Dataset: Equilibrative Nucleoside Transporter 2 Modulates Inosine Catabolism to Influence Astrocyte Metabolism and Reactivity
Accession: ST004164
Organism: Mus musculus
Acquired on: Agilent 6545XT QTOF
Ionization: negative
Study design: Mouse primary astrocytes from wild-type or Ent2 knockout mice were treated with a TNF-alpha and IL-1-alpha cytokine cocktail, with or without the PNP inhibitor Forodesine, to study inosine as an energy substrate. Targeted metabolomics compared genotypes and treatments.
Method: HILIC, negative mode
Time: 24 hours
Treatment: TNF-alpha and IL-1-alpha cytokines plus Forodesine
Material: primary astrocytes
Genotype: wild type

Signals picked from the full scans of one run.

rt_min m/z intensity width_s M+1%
0.12 98.9 1.6e4 5 -
0.12 83.0 8.3e2 5 -
0.13 100.9 4.0e3 5 -
0.25 73.0 3.9e2 11 -
0.47 194.9 3.6e2 12 -
0.76 234.0 3.6e2 35 -
0.78 66.0 4.1e2 6 -
0.81 695.3 6.8e2 2 -
0.82 220.9 6.2e3 1 -
0.82 222.9 3.6e3 1 -
0.82 293.2 1.7e3 3 -
0.82 374.2 1.3e3 2 -
0.82 250.1 7.3e2 3 -
0.82 91.0 6.5e2 2 -
0.83 389.3 1.2e4 2 14
0.83 59.0 9.5e3 2 -
0.83 434.3 8.7e2 2 -
0.84 325.2 2.7e3 3 20
0.84 265.1 2.7e3 3 -
0.84 339.2 1.6e3 3 -
0.85 473.2 5.0e2 2 -
0.86 311.2 2.6e3 4 18
0.86 297.2 4.6e2 3 -
0.88 568.9 4.0e2 2 -
0.89 215.9 5.3e3 4 -
0.89 217.9 3.7e3 4 -
0.89 198.9 2.4e3 4 -
0.89 451.9 1.6e3 3 -
0.89 200.9 1.4e3 4 -
0.89 449.9 1.2e3 4 -
0.89 453.9 6.2e2 3 -
0.89 219.9 4.8e2 4 -
0.91 283.3 7.7e3 2 15
0.91 255.2 1.0e4 2 14
0.91 199.2 2.1e3 1 -
0.91 320.8 1.1e3 4 -
0.91 322.8 9.8e2 17 -
0.92 336.8 7.9e2 11 -
0.92 338.8 6.2e2 12 -
0.94 173.0 4.4e2 7 -
